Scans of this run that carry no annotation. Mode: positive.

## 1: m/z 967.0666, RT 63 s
273.0585; 150 | 493.7847; 90 | 600.4312; 55 | 600.5433; 55 | 619.7009; 92 | 631.9034; 113 | 710.8725; 70 | 719.7187; 64 | 740.6987; 58 | 744.3548; 111 | 753.9247; 60 | 764.9734; 68 | 768.8984; 58 | 782.7508; 121 | 790.8130; 82 | 797.9505; 72 | 821.3829; 99 | 852.4630; 66 | 922.0107; 999 | 922.9188; 58 | 923.0148; 257 | 963.9449; 68

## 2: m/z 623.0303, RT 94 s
246.9198; 350 | 274.9407; 467 | 331.9407; 331 | 337.9468; 370 | 349.9977; 396 | 353.9507; 324 | 361.8665; 389 | 393.9634; 435 | 394.3022; 331 | 433.9861; 402 | 436.0632; 363 | 475.9991; 409 | 477.9942; 701 | 488.5602; 344 | 490.8608; 344 | 495.9871; 402 | 516.0719; 396 | 540.0102; 999 | 541.0378; 435 | 558.0132; 668 | 560.0027; 337 | 623.0275; 843

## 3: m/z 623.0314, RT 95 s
125.9930; 211 | 265.9449; 250 | 290.9277; 214 | 311.0121; 235 | 331.9587; 225 | 332.0022; 285 | 351.9722; 214 | 352.9416; 214 | 353.9618; 246 | 420.9055; 218 | 425.8052; 200 | 455.9812; 239 | 475.9879; 421 | 478.0085; 214 | 483.3195; 203 | 494.0190; 228 | 535.1196; 221 | 540.0054; 446 | 540.9891; 318 | 550.2939; 225 | 558.0267; 232 | 623.0301; 999

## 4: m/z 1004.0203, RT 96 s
280.2325; 68 | 547.4993; 111 | 630.8992; 91 | 666.9279; 128 | 744.7286; 96 | 806.2311; 72 | 815.5876; 83 | 818.6389; 72 | 838.6194; 81 | 838.8152; 96 | 851.7372; 70 | 857.5657; 128 | 860.0180; 68 | 867.4313; 74 | 924.2170; 111 | 925.2930; 68 | 943.9869; 999 | 944.1458; 136 | 944.9827; 244 | 946.0126; 121 | 948.1674; 94 | 1002.2409; 70

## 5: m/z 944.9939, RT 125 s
441.3086; 581 | 480.3304; 569 | 533.2723; 430 | 625.7622; 360 | 642.8329; 395 | 650.2374; 616 | 651.1146; 453 | 653.5362; 581 | 656.8434; 476 | 667.8933; 407 | 671.1130; 337 | 693.7156; 314 | 698.7980; 325 | 702.8762; 453 | 722.6543; 360 | 791.0363; 325 | 797.8378; 337 | 820.9611; 349 | 832.7813; 453 | 922.0007; 546 | 923.4197; 337 | 944.9888; 999

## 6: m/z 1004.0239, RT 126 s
83.0254; 70 | 602.7663; 59 | 623.0452; 59 | 644.7545; 85 | 713.6626; 102 | 732.9448; 81 | 767.1683; 89 | 841.0101; 89 | 865.1146; 63 | 920.6191; 83 | 922.0007; 96 | 936.8231; 61 | 938.4726; 120 | 943.9874; 999 | 944.1504; 81 | 944.9917; 205 | 945.5190; 59 | 945.9954; 72 | 946.8825; 94 | 947.0110; 59 | 947.2312; 63 | 978.7009; 81

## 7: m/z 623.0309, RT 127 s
160.9605; 199 | 269.9402; 214 | 278.8499; 222 | 332.9370; 230 | 351.9635; 264 | 355.2191; 241 | 367.3886; 222 | 370.0414; 207 | 407.6835; 234 | 413.9680; 303 | 415.9674; 199 | 416.9723; 234 | 457.9837; 218 | 463.0327; 264 | 477.5114; 237 | 477.9885; 425 | 495.9909; 222 | 510.7162; 218 | 540.0024; 414 | 558.0539; 260 | 559.0335; 226 | 623.0271; 999

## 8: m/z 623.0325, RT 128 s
147.9470; 459 | 191.9562; 364 | 224.9812; 346 | 232.9243; 371 | 291.9489; 352 | 315.9601; 427 | 329.9587; 339 | 342.2390; 352 | 344.9988; 371 | 402.8896; 339 | 412.0417; 427 | 415.9828; 572 | 433.9815; 371 | 455.2978; 415 | 455.9774; 660 | 475.9782; 465 | 483.3803; 409 | 498.3223; 346 | 540.0028; 811 | 558.0212; 685 | 620.6064; 383 | 623.0253; 999

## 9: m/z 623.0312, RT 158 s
112.0479; 170 | 213.8235; 159 | 248.9166; 156 | 269.7283; 226 | 271.9266; 159 | 289.0390; 162 | 332.8939; 147 | 337.0083; 153 | 342.1732; 182 | 345.2097; 185 | 368.9834; 165 | 373.9612; 232 | 396.9671; 162 | 413.9651; 188 | 414.9849; 214 | 431.8232; 173 | 435.7976; 173 | 457.9883; 170 | 477.9854; 529 | 539.9954; 538 | 540.9985; 244 | 623.0324; 999

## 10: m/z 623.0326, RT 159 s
136.9343; 241 | 152.0565; 230 | 208.0927; 198 | 289.9433; 198 | 331.9484; 446 | 336.1768; 223 | 339.2122; 190 | 367.0728; 212 | 367.9798; 208 | 376.9062; 288 | 393.9892; 273 | 413.9753; 201 | 416.8982; 205 | 432.9101; 194 | 439.9445; 205 | 475.9820; 385 | 488.4371; 223 | 540.0023; 791 | 541.0215; 248 | 549.9583; 237 | 558.0144; 248 | 623.0282; 999

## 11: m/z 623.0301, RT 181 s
155.0839; 213 | 189.0893; 217 | 249.0985; 232 | 249.9903; 232 | 261.1980; 217 | 287.9485; 221 | 289.0153; 221 | 289.9488; 256 | 324.2287; 244 | 331.9533; 283 | 349.2432; 256 | 404.1677; 225 | 417.1824; 217 | 428.1999; 267 | 516.7358; 240 | 529.2319; 252 | 538.7446; 240 | 540.0134; 329 | 549.1522; 232 | 558.0178; 275 | 574.9561; 259 | 623.0308; 999

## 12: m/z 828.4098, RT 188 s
120.0772; 114 | 213.0887; 135 | 242.1114; 110 | 242.1441; 260 | 326.9115; 128 | 341.2116; 184 | 342.2394; 108 | 358.9608; 119 | 391.1472; 126 | 453.1479; 103 | 454.2343; 103 | 488.2007; 999 | 489.1999; 188 | 507.6175; 114 | 508.9933; 132 | 526.8751; 121 | 553.2964; 105 | 567.8906; 110 | 582.3134; 171 | 587.2565; 177 | 587.3077; 103 | 817.6505; 112

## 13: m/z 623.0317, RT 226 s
86.0943; 559 | 145.0575; 374 | 159.0947; 313 | 192.0334; 313 | 251.1102; 287 | 284.2029; 318 | 288.9239; 308 | 289.9417; 287 | 320.1176; 569 | 321.1327; 292 | 405.2130; 384 | 415.2072; 313 | 434.2177; 318 | 437.7622; 349 | 441.2877; 308 | 475.2599; 292 | 475.9878; 528 | 540.0110; 349 | 541.0035; 574 | 558.0140; 523 | 606.8432; 369 | 623.0291; 999

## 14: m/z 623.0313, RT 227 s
153.9472; 450 | 189.1247; 543 | 242.9223; 339 | 258.1483; 374 | 269.9297; 333 | 291.9506; 327 | 320.1347; 356 | 322.1358; 392 | 331.9542; 327 | 353.9549; 438 | 373.9565; 415 | 395.9734; 362 | 402.8698; 333 | 405.2117; 549 | 433.2132; 643 | 455.9954; 345 | 475.9904; 625 | 477.9762; 514 | 490.9486; 339 | 539.9973; 999 | 546.3002; 397 | 623.0287; 759

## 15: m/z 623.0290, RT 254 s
246.0864; 330 | 255.0472; 252 | 276.9812; 276 | 290.9345; 257 | 322.2202; 301 | 353.9506; 247 | 391.9768; 281 | 393.9737; 257 | 406.8054; 315 | 443.8387; 281 | 455.9940; 310 | 473.0398; 247 | 477.9898; 339 | 491.9093; 247 | 515.1915; 252 | 525.0058; 252 | 540.0147; 878 | 541.0039; 271 | 556.6772; 252 | 558.0428; 412 | 559.9273; 310 | 623.0378; 999

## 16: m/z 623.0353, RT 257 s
166.9982; 303 | 183.1534; 333 | 199.1248; 363 | 287.9452; 327 | 308.0467; 303 | 310.9966; 381 | 316.9365; 315 | 318.1089; 351 | 375.9574; 321 | 393.9590; 613 | 407.0101; 333 | 415.0902; 399 | 443.2195; 333 | 458.9618; 327 | 471.0793; 315 | 476.9887; 315 | 477.9910; 999 | 484.9643; 309 | 487.4319; 363 | 540.0006; 506 | 567.3177; 339 | 623.0297; 678

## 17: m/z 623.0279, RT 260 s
86.0944; 448 | 122.9960; 586 | 173.8851; 517 | 183.0107; 491 | 242.1577; 439 | 265.1513; 724 | 268.1049; 525 | 268.9909; 577 | 289.9375; 465 | 294.8943; 525 | 307.0879; 491 | 342.9640; 439 | 354.9348; 569 | 393.9832; 491 | 415.9774; 844 | 421.0278; 560 | 438.1368; 569 | 477.9947; 689 | 540.0213; 603 | 561.2639; 525 | 610.7819; 474 | 623.0242; 999

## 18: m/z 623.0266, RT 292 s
101.9649; 686 | 127.0051; 535 | 133.0865; 686 | 265.0607; 655 | 267.9292; 575 | 312.9361; 525 | 316.0451; 565 | 319.0915; 525 | 349.9679; 615 | 351.9539; 948 | 392.8824; 525 | 403.2171; 565 | 405.7396; 525 | 408.0933; 706 | 422.3544; 555 | 455.9982; 615 | 477.9894; 535 | 510.6941; 807 | 538.0222; 595 | 540.0052; 999 | 558.0068; 797 | 586.1871; 565

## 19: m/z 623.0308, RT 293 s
166.0824; 256 | 206.1218; 398 | 257.0831; 256 | 277.0575; 231 | 329.9447; 261 | 338.2941; 246 | 347.9221; 310 | 371.9639; 236 | 394.9618; 256 | 405.8400; 216 | 409.9951; 280 | 426.7945; 266 | 434.4626; 221 | 445.0585; 261 | 477.9855; 492 | 530.6048; 271 | 539.9995; 669 | 542.0302; 221 | 545.0516; 290 | 578.8952; 246 | 598.8351; 226 | 623.0319; 999

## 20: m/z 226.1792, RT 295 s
92.0460; 101 | 95.0373; 96 | 97.0614; 82 | 98.0116; 80 | 100.9916; 86 | 120.0422; 99 | 130.0386; 176 | 147.0610; 79 | 152.0495; 176 | 153.0446; 200 | 154.9377; 83 | 155.0639; 108 | 166.0694; 80 | 170.0583; 82 | 171.0567; 269 | 175.1664; 85 | 178.0590; 80 | 179.0596; 999 | 180.0611; 242 | 197.0722; 112 | 198.0852; 83 | 207.0553; 182

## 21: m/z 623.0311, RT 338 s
89.0576; 507 | 184.0746; 393 | 195.0673; 385 | 245.9308; 371 | 253.0831; 464 | 258.1009; 400 | 266.9672; 507 | 317.1383; 421 | 323.2382; 485 | 332.9919; 414 | 345.0584; 435 | 349.9607; 350 | 361.1561; 407 | 363.0019; 378 | 380.1628; 371 | 393.9868; 435 | 413.9814; 385 | 493.0699; 350 | 538.1913; 421 | 540.0063; 999 | 558.0151; 606 | 623.0356; 421

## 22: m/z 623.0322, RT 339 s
120.0772; 583 | 124.0942; 448 | 135.0036; 456 | 183.0431; 440 | 206.9760; 480 | 217.9503; 503 | 227.9939; 488 | 246.9636; 448 | 284.9175; 448 | 292.9180; 480 | 323.8853; 440 | 331.9480; 512 | 351.9566; 464 | 363.1722; 472 | 409.1503; 456 | 413.9611; 488 | 477.9879; 448 | 496.0138; 464 | 498.4915; 567 | 551.0311; 464 | 556.1476; 480 | 623.0255; 999

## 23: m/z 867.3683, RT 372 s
115.0707; 40 | 119.0883; 47 | 158.0312; 47 | 158.9296; 41 | 293.0850; 42 | 294.9220; 37 | 298.3249; 42 | 320.8056; 40 | 337.7425; 49 | 340.2311; 36 | 341.2842; 47 | 380.9851; 46 | 437.1891; 120 | 438.1908; 37 | 453.1674; 999 | 454.1702; 335 | 455.1671; 249 | 456.1680; 69 | 456.4955; 44 | 605.0779; 40 | 605.5470; 52 | 749.3752; 45

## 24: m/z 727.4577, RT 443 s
133.0868; 104 | 200.1080; 108 | 221.1344; 104 | 243.1149; 102 | 254.8256; 100 | 278.1873; 104 | 307.2522; 114 | 309.1877; 100 | 311.3002; 119 | 336.1555; 132 | 339.1555; 134 | 340.1727; 142 | 417.1101; 104 | 427.2377; 104 | 432.3073; 110 | 443.1490; 102 | 532.3286; 100 | 542.5093; 148 | 544.5374; 123 | 551.5267; 98 | 608.3245; 102 | 727.4579; 999

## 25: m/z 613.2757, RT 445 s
255.1557; 69 | 265.2393; 62 | 285.1807; 74 | 289.1747; 65 | 301.1416; 469 | 302.1429; 79 | 303.1476; 65 | 333.2067; 104 | 333.2391; 117 | 333.2878; 63 | 334.2439; 57 | 335.1247; 999 | 335.2196; 181 | 336.1283; 353 | 337.1028; 134 | 337.2043; 134 | 339.2788; 65 | 359.1271; 67 | 361.1905; 72 | 381.2570; 59 | 425.3940; 136 | 610.6800; 71

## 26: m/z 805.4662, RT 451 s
104.1037; 125 | 107.0900; 130 | 140.0667; 115 | 173.0187; 125 | 184.0720; 674 | 204.0836; 125 | 391.1512; 121 | 427.3985; 134 | 446.3680; 123 | 465.2475; 121 | 472.1587; 123 | 521.2328; 117 | 527.3179; 999 | 527.4001; 242 | 528.3248; 230 | 529.3228; 208 | 549.3083; 151 | 562.3057; 123 | 622.5601; 117 | 626.5839; 128 | 692.8688; 115 | 802.6186; 147

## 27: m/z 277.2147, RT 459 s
105.0673; 75 | 121.0293; 188 | 122.0501; 70 | 133.0958; 74 | 134.0745; 87 | 136.9321; 74 | 139.0523; 97 | 144.0850; 87 | 149.0238; 999 | 150.0297; 112 | 158.0712; 58 | 167.0354; 110 | 167.1087; 66 | 178.1283; 77 | 188.0663; 81 | 189.0703; 74 | 195.1146; 87 | 201.0524; 104 | 207.1649; 74 | 247.1824; 118 | 261.0216; 75 | 265.1646; 80

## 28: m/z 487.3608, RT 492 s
82.0523; 78 | 95.0842; 118 | 98.0316; 100 | 101.9531; 78 | 113.0604; 86 | 121.0684; 84 | 123.1220; 75 | 149.0981; 86 | 176.0731; 78 | 184.0776; 89 | 192.0643; 100 | 265.1617; 81 | 268.1837; 98 | 298.1811; 84 | 338.2216; 103 | 355.2765; 77 | 401.1571; 94 | 408.2831; 77 | 419.3175; 80 | 429.2092; 80 | 467.2268; 78 | 487.3627; 999

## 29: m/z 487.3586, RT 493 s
93.0713; 151 | 102.0715; 153 | 119.0862; 123 | 120.0817; 104 | 121.0661; 102 | 170.1573; 143 | 191.1418; 112 | 197.0213; 137 | 213.9197; 137 | 223.0985; 123 | 223.1697; 149 | 251.1045; 127 | 263.0972; 125 | 263.1262; 110 | 265.2813; 157 | 287.3151; 112 | 291.2436; 129 | 365.2059; 108 | 373.1383; 141 | 380.9659; 133 | 461.2861; 127 | 487.3591; 999

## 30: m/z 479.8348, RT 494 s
144.0766; 829 | 166.0885; 679 | 182.0818; 549 | 184.0748; 779 | 188.0987; 519 | 221.1463; 719 | 256.2555; 569 | 293.2316; 569 | 296.0943; 589 | 297.0858; 569 | 305.2486; 679 | 306.2531; 609 | 308.2216; 729 | 308.9584; 639 | 310.3050; 569 | 311.2477; 569 | 327.1996; 559 | 332.8255; 589 | 355.0703; 629 | 359.1610; 649 | 461.3759; 999 | 475.2525; 639

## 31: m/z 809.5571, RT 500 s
89.0633; 148 | 107.0880; 116 | 127.1442; 118 | 133.0813; 256 | 142.1684; 128 | 177.1128; 126 | 184.0708; 550 | 185.0722; 124 | 186.0785; 122 | 191.1012; 134 | 207.9965; 191 | 212.1268; 154 | 282.8235; 124 | 350.2400; 122 | 350.2772; 126 | 393.2654; 124 | 399.1290; 152 | 449.3086; 114 | 560.5023; 124 | 602.4505; 116 | 754.6945; 128 | 809.5574; 999

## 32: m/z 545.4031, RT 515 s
88.1055; 56 | 109.1009; 74 | 124.0865; 63 | 138.0580; 56 | 140.0645; 69 | 184.0729; 73 | 231.0961; 63 | 243.1862; 63 | 265.1388; 71 | 280.1866; 71 | 306.2460; 68 | 316.0775; 71 | 323.2492; 58 | 331.2715; 65 | 333.2281; 63 | 334.2957; 66 | 357.9451; 68 | 423.1603; 61 | 454.1714; 66 | 497.3611; 90 | 515.2240; 92 | 545.4001; 999

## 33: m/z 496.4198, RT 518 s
113.1301; 112 | 170.9960; 103 | 174.0795; 112 | 184.0668; 99 | 188.9886; 151 | 197.0409; 110 | 213.9315; 87 | 218.0945; 151 | 241.1417; 106 | 251.1235; 90 | 255.1939; 139 | 268.2911; 103 | 283.1774; 92 | 284.2842; 85 | 287.3119; 92 | 291.1929; 128 | 300.1959; 97 | 330.8956; 117 | 376.2513; 110 | 391.3105; 85 | 478.8561; 103 | 494.5653; 999

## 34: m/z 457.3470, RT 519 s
105.0327; 65 | 107.0848; 110 | 116.1051; 53 | 120.0817; 52 | 123.1153; 58 | 125.1373; 54 | 134.1022; 79 | 136.0869; 57 | 147.1144; 52 | 156.1380; 66 | 188.9994; 60 | 202.0387; 66 | 222.0783; 65 | 228.1083; 54 | 234.2434; 69 | 254.2769; 59 | 257.1567; 54 | 369.3659; 57 | 396.7816; 59 | 454.4973; 77 | 455.2820; 73 | 457.3503; 999

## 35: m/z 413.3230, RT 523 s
88.0700; 124 | 101.0718; 122 | 104.1042; 145 | 128.1256; 145 | 133.0592; 104 | 139.1110; 128 | 149.0932; 122 | 149.1320; 128 | 162.1054; 110 | 165.1132; 112 | 165.1642; 112 | 183.0648; 118 | 184.0809; 198 | 201.0539; 130 | 205.1956; 120 | 216.0590; 133 | 219.2055; 104 | 229.1091; 122 | 264.2624; 196 | 333.2281; 124 | 351.2638; 128 | 413.3215; 999

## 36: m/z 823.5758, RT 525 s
128.1503; 116 | 138.0929; 89 | 162.9567; 91 | 163.1217; 98 | 175.0694; 103 | 184.0740; 364 | 186.0761; 96 | 204.0751; 110 | 262.2594; 99 | 264.2729; 108 | 280.2763; 96 | 288.2288; 118 | 321.2080; 91 | 384.1888; 93 | 449.3632; 94 | 481.2552; 94 | 505.3319; 94 | 554.2581; 168 | 566.5560; 96 | 684.3094; 108 | 807.6950; 99 | 823.5767; 999

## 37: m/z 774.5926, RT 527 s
63.0206; 106 | 86.1001; 87 | 87.0470; 98 | 133.0892; 150 | 177.1101; 87 | 184.0733; 999 | 185.0804; 164 | 195.0013; 304 | 221.1297; 146 | 242.1922; 92 | 300.3013; 100 | 335.2086; 95 | 339.2861; 143 | 351.2563; 89 | 351.2899; 88 | 405.3361; 93 | 459.2665; 114 | 578.5612; 88 | 599.4830; 109 | 603.5374; 121 | 757.5945; 128 | 774.5941; 184

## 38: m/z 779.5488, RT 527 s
86.0964; 100 | 87.1008; 99 | 109.0989; 99 | 111.0991; 127 | 179.1780; 108 | 184.0723; 573 | 223.0897; 102 | 289.1782; 100 | 299.2942; 97 | 301.1437; 122 | 366.3047; 100 | 377.2043; 144 | 379.2144; 108 | 387.2968; 116 | 458.0262; 111 | 467.3256; 100 | 589.5149; 108 | 597.4824; 191 | 718.4465; 97 | 723.4900; 99 | 776.6210; 108 | 779.5489; 999

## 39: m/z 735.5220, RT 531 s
86.0950; 47 | 104.1070; 40 | 124.9971; 42 | 138.0557; 44 | 183.9211; 43 | 183.9831; 41 | 184.0733; 999 | 185.0778; 127 | 204.0911; 45 | 264.2754; 45 | 314.3519; 41 | 322.2137; 39 | 331.8906; 39 | 357.2987; 41 | 360.1411; 40 | 437.2187; 39 | 500.4603; 41 | 501.3901; 41 | 517.3198; 47 | 563.5070; 55 | 592.5463; 50 | 735.5240; 393

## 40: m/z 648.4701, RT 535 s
153.0263; 124 | 214.9760; 99 | 247.0791; 103 | 251.0222; 103 | 264.2685; 168 | 264.3073; 133 | 265.2666; 195 | 283.2740; 128 | 331.2602; 107 | 335.2166; 99 | 345.3130; 97 | 350.3148; 160 | 377.2653; 111 | 417.1743; 99 | 451.8988; 107 | 454.3148; 103 | 538.9246; 107 | 560.3462; 130 | 577.4898; 120 | 609.7706; 99 | 640.8091; 99 | 648.4724; 999

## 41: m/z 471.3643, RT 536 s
99.0772; 102 | 152.9992; 100 | 155.0789; 120 | 160.0717; 125 | 198.0323; 127 | 208.2103; 102 | 251.0425; 140 | 255.2855; 109 | 282.9012; 136 | 307.1124; 136 | 317.0072; 145 | 321.1686; 174 | 334.2408; 222 | 335.2518; 125 | 341.2325; 138 | 343.2108; 111 | 393.3004; 122 | 395.1711; 116 | 425.2804; 147 | 428.2575; 156 | 430.3044; 143 | 471.3620; 999

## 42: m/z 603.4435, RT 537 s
107.9640; 95 | 135.1216; 110 | 137.0904; 100 | 153.0510; 97 | 169.1993; 100 | 179.0103; 105 | 184.0747; 172 | 197.0352; 99 | 205.0959; 109 | 205.1586; 95 | 235.1295; 107 | 245.9496; 107 | 277.1769; 112 | 309.1959; 102 | 322.2498; 121 | 334.2593; 112 | 347.2719; 104 | 391.2930; 104 | 437.2850; 105 | 569.1804; 97 | 601.4402; 119 | 603.4415; 999

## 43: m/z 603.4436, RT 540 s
108.0632; 135 | 121.0989; 151 | 124.0876; 135 | 137.1276; 144 | 182.1032; 142 | 202.1517; 223 | 235.1122; 149 | 237.2311; 185 | 268.0598; 154 | 289.8104; 168 | 293.1735; 230 | 321.2224; 132 | 325.1353; 161 | 333.2498; 146 | 341.9934; 159 | 348.2896; 154 | 389.0627; 144 | 391.2614; 144 | 428.2909; 151 | 441.2385; 151 | 571.3638; 144 | 603.4415; 999

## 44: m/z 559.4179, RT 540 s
89.0592; 141 | 159.0650; 122 | 184.0809; 112 | 184.9819; 94 | 199.1586; 99 | 218.0180; 91 | 219.0994; 110 | 233.2343; 96 | 237.1454; 96 | 245.1989; 91 | 255.2222; 91 | 273.1903; 91 | 283.1255; 102 | 320.1545; 91 | 355.7447; 116 | 363.2862; 102 | 397.3636; 102 | 464.7934; 102 | 517.3255; 242 | 518.3258; 107 | 541.1655; 104 | 559.4176; 999

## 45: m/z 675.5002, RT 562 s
85.1015; 182 | 124.0900; 170 | 131.0714; 158 | 153.1225; 129 | 164.9217; 144 | 184.0728; 223 | 210.1264; 144 | 221.1433; 175 | 247.1452; 153 | 249.2151; 165 | 305.2000; 139 | 307.1896; 182 | 335.1323; 132 | 363.3174; 271 | 388.2479; 129 | 403.3200; 129 | 405.2962; 141 | 411.4097; 129 | 446.2677; 137 | 493.1677; 170 | 620.5637; 149 | 675.4993; 999

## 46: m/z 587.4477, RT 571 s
113.8946; 113 | 120.0687; 114 | 145.1033; 139 | 149.1344; 107 | 155.1435; 97 | 159.1227; 99 | 164.0956; 99 | 166.1236; 116 | 237.1455; 100 | 270.3167; 97 | 275.0894; 100 | 277.1075; 123 | 291.1215; 100 | 294.1512; 107 | 304.2560; 102 | 305.2415; 99 | 335.2559; 109 | 464.2408; 116 | 520.3623; 100 | 531.2283; 102 | 541.3137; 116 | 587.4465; 999

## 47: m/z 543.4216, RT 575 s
124.0820; 73 | 130.1542; 75 | 146.0701; 71 | 184.0706; 71 | 202.0926; 75 | 219.1262; 70 | 230.8004; 66 | 264.2710; 61 | 270.2451; 60 | 279.2295; 60 | 283.2631; 124 | 301.2163; 61 | 305.0405; 81 | 314.1090; 91 | 318.1486; 69 | 322.8780; 62 | 347.2824; 62 | 349.1699; 66 | 407.1835; 65 | 541.3189; 76 | 541.9203; 65 | 543.4216; 999

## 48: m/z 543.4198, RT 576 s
49.0419; 109 | 83.0818; 112 | 118.0861; 90 | 124.0855; 95 | 155.9914; 101 | 166.0621; 91 | 167.0677; 104 | 219.1583; 98 | 221.0723; 101 | 223.0925; 95 | 225.0355; 95 | 278.1043; 98 | 286.3052; 98 | 331.1051; 95 | 351.2972; 95 | 373.3188; 109 | 383.2934; 104 | 453.4007; 91 | 479.4388; 102 | 488.4555; 101 | 524.3601; 91 | 543.4235; 999

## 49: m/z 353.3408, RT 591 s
81.0576; 89 | 82.0629; 101 | 86.0991; 140 | 96.0826; 94 | 98.9863; 107 | 104.1097; 97 | 125.0008; 178 | 135.0821; 94 | 135.1155; 116 | 151.1461; 105 | 172.0904; 97 | 184.0720; 999 | 185.0788; 95 | 188.0875; 97 | 188.1284; 88 | 252.0720; 89 | 254.1402; 91 | 264.2672; 311 | 267.2562; 92 | 296.1691; 89 | 296.2340; 89 | 305.2480; 89

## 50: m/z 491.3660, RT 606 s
85.0262; 408 | 116.0643; 361 | 133.1027; 388 | 161.0995; 375 | 167.1062; 401 | 182.0227; 545 | 191.1395; 421 | 206.1248; 513 | 209.1150; 414 | 210.2202; 414 | 212.0899; 598 | 213.1644; 368 | 242.2446; 454 | 270.7088; 493 | 279.0730; 375 | 279.2423; 513 | 291.1926; 467 | 361.3376; 421 | 400.2971; 394 | 446.4689; 401 | 488.4371; 526 | 489.3806; 999

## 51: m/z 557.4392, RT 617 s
108.0796; 105 | 109.1008; 113 | 124.0854; 107 | 127.1464; 141 | 133.0981; 107 | 165.1641; 117 | 183.1184; 103 | 185.1333; 133 | 185.9862; 105 | 215.0927; 117 | 226.1668; 103 | 237.2126; 105 | 247.1480; 117 | 279.2788; 109 | 289.2454; 141 | 373.0728; 123 | 407.1907; 111 | 443.2949; 105 | 493.4319; 111 | 511.4198; 165 | 537.3248; 109 | 557.4357; 999

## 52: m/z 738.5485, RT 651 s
143.9824; 75 | 155.0097; 73 | 164.0098; 73 | 184.0733; 476 | 185.0794; 187 | 186.0702; 87 | 247.1667; 94 | 269.0726; 94 | 305.1926; 75 | 307.1926; 87 | 365.8364; 90 | 373.1879; 93 | 433.3074; 73 | 440.3367; 84 | 558.4799; 79 | 563.4940; 82 | 583.4668; 70 | 717.4493; 130 | 733.9417; 109 | 736.2051; 82 | 736.4641; 75 | 738.5423; 999

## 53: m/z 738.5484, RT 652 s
95.0821; 62 | 164.0114; 50 | 184.0730; 195 | 186.0841; 69 | 199.1641; 57 | 216.0179; 58 | 233.1432; 63 | 256.9430; 67 | 279.1393; 53 | 296.0496; 84 | 299.1666; 57 | 309.1922; 54 | 443.3034; 66 | 453.3454; 60 | 551.4935; 62 | 598.1060; 73 | 602.4891; 62 | 625.5046; 53 | 650.2790; 51 | 735.4540; 51 | 736.4589; 64 | 738.5475; 999

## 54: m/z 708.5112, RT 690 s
98.0827; 118 | 227.1936; 114 | 260.1682; 124 | 344.2285; 149 | 379.8068; 111 | 441.3014; 154 | 495.2693; 379 | 495.4436; 116 | 497.9687; 124 | 503.3058; 130 | 551.3298; 650 | 552.3304; 389 | 553.3387; 120 | 581.3329; 114 | 607.3911; 995 | 607.5803; 133 | 608.4001; 337 | 663.4532; 999 | 664.4591; 246 | 665.4575; 238 | 686.2458; 114 | 706.5066; 130

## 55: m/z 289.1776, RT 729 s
110.0581; 116 | 124.0883; 234 | 125.0906; 146 | 133.0570; 114 | 136.0853; 163 | 147.0692; 226 | 147.1169; 122 | 148.0998; 168 | 150.0779; 118 | 150.0973; 129 | 164.1211; 206 | 172.1154; 114 | 175.0170; 116 | 175.0632; 999 | 175.1512; 127 | 176.0643; 172 | 186.0542; 129 | 189.0808; 185 | 193.1594; 127 | 203.0799; 146 | 241.1015; 120 | 260.1234; 116

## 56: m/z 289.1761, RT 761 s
95.0859; 125 | 116.0536; 136 | 122.0698; 129 | 123.1152; 125 | 124.0856; 222 | 125.0672; 133 | 125.0926; 123 | 147.0647; 154 | 147.0872; 127 | 148.0873; 204 | 149.1027; 156 | 155.0839; 133 | 166.0990; 214 | 174.0530; 212 | 175.0604; 999 | 177.0686; 142 | 186.0536; 170 | 188.0722; 291 | 218.1088; 142 | 235.2115; 123 | 248.1270; 140 | 272.2021; 127

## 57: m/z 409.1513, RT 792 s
186.9910; 178 | 206.0120; 81 | 210.0074; 139 | 210.9995; 71 | 212.0049; 94 | 227.0386; 141 | 228.0189; 140 | 229.0133; 159 | 229.0324; 99 | 230.0130; 150 | 231.0139; 185 | 239.0124; 85 | 241.0137; 99 | 245.0425; 138 | 247.1662; 72 | 253.0310; 73 | 268.0623; 999 | 269.0630; 173 | 270.0603; 563 | 309.0881; 86 | 310.0751; 71 | 311.0846; 70

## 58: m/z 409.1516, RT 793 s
118.0108; 102 | 124.9991; 102 | 165.1211; 93 | 186.9993; 100 | 204.0147; 130 | 227.0336; 130 | 228.0206; 133 | 229.0128; 223 | 231.0120; 108 | 240.0136; 100 | 248.0745; 116 | 251.0309; 164 | 252.0384; 98 | 253.0332; 98 | 264.2730; 141 | 268.0634; 999 | 268.1287; 118 | 269.0644; 146 | 270.0608; 602 | 348.1569; 108 | 350.2146; 103 | 354.1089; 98

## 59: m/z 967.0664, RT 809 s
188.9200; 136 | 228.8924; 120 | 262.9198; 118 | 292.0004; 96 | 330.1147; 108 | 397.2685; 124 | 458.1831; 104 | 459.9080; 108 | 530.8204; 100 | 559.3214; 142 | 589.9380; 112 | 712.6978; 118 | 714.9177; 104 | 723.2061; 100 | 738.9155; 161 | 760.1332; 122 | 806.9439; 112 | 817.0545; 96 | 856.4617; 116 | 901.8877; 102 | 922.0160; 999 | 923.0070; 342

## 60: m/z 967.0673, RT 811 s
218.9641; 117 | 230.8966; 117 | 232.9248; 166 | 234.9618; 108 | 291.9563; 102 | 319.8806; 112 | 333.1989; 102 | 343.9665; 102 | 363.1801; 106 | 457.1711; 119 | 527.1584; 106 | 620.8949; 112 | 626.1015; 117 | 788.1723; 196 | 789.9033; 191 | 864.8239; 133 | 880.7025; 108 | 899.1558; 127 | 922.0160; 999 | 922.1029; 306 | 923.0015; 150 | 924.1312; 114

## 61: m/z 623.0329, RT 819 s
115.0109; 384 | 141.9550; 294 | 167.1498; 426 | 183.0270; 336 | 222.8727; 321 | 236.8774; 331 | 289.9512; 421 | 351.9604; 294 | 354.8040; 331 | 384.8162; 289 | 390.7502; 410 | 393.9781; 331 | 395.9674; 300 | 416.9594; 358 | 477.9879; 510 | 494.0282; 294 | 514.4073; 315 | 524.8742; 510 | 539.9959; 478 | 541.0221; 305 | 583.6974; 300 | 623.0313; 999

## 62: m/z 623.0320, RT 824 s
144.9955; 326 | 194.9702; 309 | 214.9179; 320 | 241.1629; 315 | 266.9153; 380 | 289.9490; 326 | 309.9546; 445 | 331.9626; 635 | 373.9525; 331 | 408.8771; 402 | 411.8206; 358 | 420.7142; 451 | 456.8310; 385 | 457.9448; 434 | 462.4862; 353 | 472.9408; 374 | 485.9192; 364 | 508.3256; 380 | 539.9990; 999 | 558.0217; 570 | 616.5733; 320 | 623.0322; 679

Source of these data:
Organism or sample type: Pseudomonas aeruginosa
Acquired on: maXis
Study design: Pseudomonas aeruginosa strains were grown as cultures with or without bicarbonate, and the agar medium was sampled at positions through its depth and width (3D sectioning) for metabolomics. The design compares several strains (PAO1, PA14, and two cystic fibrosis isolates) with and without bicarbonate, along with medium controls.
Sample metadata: strain: PACF09; treatment: no bicarbonate (control)
Dataset: Bicarbonate and Pseudomonas 3D
Tags: 3D Microbial culture
MassIVE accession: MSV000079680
